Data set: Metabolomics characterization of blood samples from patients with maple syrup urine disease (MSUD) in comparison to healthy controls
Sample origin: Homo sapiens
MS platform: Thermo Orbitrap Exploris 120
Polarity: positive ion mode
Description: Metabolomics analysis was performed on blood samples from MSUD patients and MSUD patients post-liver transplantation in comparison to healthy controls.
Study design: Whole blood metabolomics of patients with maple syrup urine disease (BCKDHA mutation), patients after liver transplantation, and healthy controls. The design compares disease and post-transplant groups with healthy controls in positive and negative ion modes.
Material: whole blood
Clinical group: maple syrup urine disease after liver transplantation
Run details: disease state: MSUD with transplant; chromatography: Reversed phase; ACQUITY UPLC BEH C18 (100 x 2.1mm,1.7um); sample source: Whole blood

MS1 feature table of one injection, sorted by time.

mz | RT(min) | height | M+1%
332.743 | 0.48 | 3.8e5 | -
524.680 | 0.48 | 3.6e5 | -
344.722 | 0.48 | 3.3e5 | -
165.988 | 0.48 | 3.2e5 | -
197.101 | 0.48 | 3.1e5 | -
486.642 | 0.48 | 3.1e5 | -
298.797 | 0.48 | 3.0e5 | -
684.570 | 0.48 | 2.9e5 | -
440.718 | 0.48 | 2.9e5 | -
682.574 | 0.48 | 2.7e5 | -
530.624 | 0.48 | 2.5e5 | -
616.583 | 0.48 | 2.3e5 | -
614.585 | 0.48 | 2.1e5 | -
180.883 | 0.48 | 2.0e5 | -
442.715 | 0.48 | 1.9e5 | -
632.557 | 0.48 | 1.8e5 | -
314.771 | 0.49 | 7.7e5 | -
208.972 | 0.49 | 7.7e5 | -
330.745 | 0.49 | 7.6e5 | -
328.748 | 0.49 | 6.8e5 | -
312.774 | 0.49 | 6.4e5 | -
404.678 | 0.49 | 5.4e5 | -
462.637 | 0.49 | 4.6e5 | -
390.701 | 0.49 | 4.2e5 | -
464.634 | 0.49 | 3.7e5 | -
386.707 | 0.49 | 3.6e5 | -
478.610 | 0.49 | 3.4e5 | -
406.675 | 0.49 | 3.3e5 | -
372.730 | 0.49 | 3.3e5 | -
316.769 | 0.49 | 2.8e5 | -
532.622 | 0.49 | 2.7e5 | -
402.681 | 0.49 | 2.6e5 | -
370.733 | 0.49 | 2.4e5 | -
296.800 | 0.49 | 2.4e5 | -
444.666 | 0.49 | 2.3e5 | -
438.721 | 0.49 | 2.1e5 | -
364.788 | 0.49 | 1.9e5 | -
242.836 | 0.49 | 1.9e5 | -
374.727 | 0.49 | 1.8e5 | -
98.919 | 0.49 | 1.4e6 | -
196.878 | 0.49 | 1.2e6 | -
209.956 | 0.49 | 9.5e5 | -
241.008 | 0.49 | 7.7e5 | -
388.704 | 0.49 | 7.1e5 | -
180.904 | 0.49 | 5.9e5 | -
231.938 | 0.49 | 5.5e5 | -
192.999 | 0.49 | 4.8e5 | -
191.040 | 0.49 | 4.7e5 | -
287.014 | 0.49 | 4.0e5 | -
446.663 | 0.49 | 3.8e5 | -
270.810 | 0.49 | 3.4e5 | -
448.660 | 0.49 | 3.2e5 | -
225.035 | 0.49 | 3.0e5 | -
247.912 | 0.49 | 2.4e5 | -
215.965 | 0.49 | 2.2e5 | -
286.784 | 0.49 | 2.0e5 | -
209.012 | 0.49 | 1.8e5 | -
175.119 | 0.50 | 1.7e6 | -
201.934 | 0.50 | 1.6e6 | -
198.124 | 0.50 | 1.6e6 | -
246.784 | 0.50 | 1.5e6 | -
174.124 | 0.50 | 1.5e6 | -
318.719 | 0.50 | 1.4e6 | -
244.787 | 0.50 | 1.4e6 | -
262.758 | 0.50 | 1.3e6 | -
454.605 | 0.50 | 1.2e6 | -
246.181 | 0.50 | 1.2e6 | -
438.631 | 0.50 | 1.0e6 | -
260.761 | 0.50 | 9.7e5 | -
185.960 | 0.50 | 9.7e5 | -
380.672 | 0.50 | 8.3e5 | -
468.582 | 0.50 | 8.2e5 | -
334.693 | 0.50 | 6.3e5 | -
280.947 | 0.50 | 6.2e5 | -
161.128 | 0.50 | 6.2e5 | -
510.567 | 0.50 | 6.1e5 | -
338.688 | 0.50 | 6.1e5 | -
171.017 | 0.50 | 6.1e5 | -
246.917 | 0.50 | 5.3e5 | -
180.003 | 0.50 | 5.2e5 | -
175.144 | 0.50 | 4.9e5 | -
305.871 | 0.50 | 4.8e5 | -
195.977 | 0.50 | 4.5e5 | -
123.594 | 0.50 | 4.1e5 | -
296.921 | 0.50 | 4.1e5 | -
155.043 | 0.50 | 3.8e5 | -
308.737 | 0.50 | 3.7e5 | -
172.001 | 0.50 | 3.7e5 | -
275.866 | 0.50 | 3.5e5 | -
354.879 | 0.50 | 3.5e5 | -
514.561 | 0.50 | 3.4e5 | -
259.892 | 0.50 | 3.3e5 | -
245.186 | 0.50 | 3.1e5 | -
254.019 | 0.50 | 3.0e5 | -
282.944 | 0.50 | 2.9e5 | -
328.769 | 0.50 | 2.8e5 | -
283.889 | 0.50 | 2.6e5 | -
338.905 | 0.50 | 2.6e5 | -
321.845 | 0.50 | 2.6e5 | -
203.932 | 0.50 | 2.5e5 | -
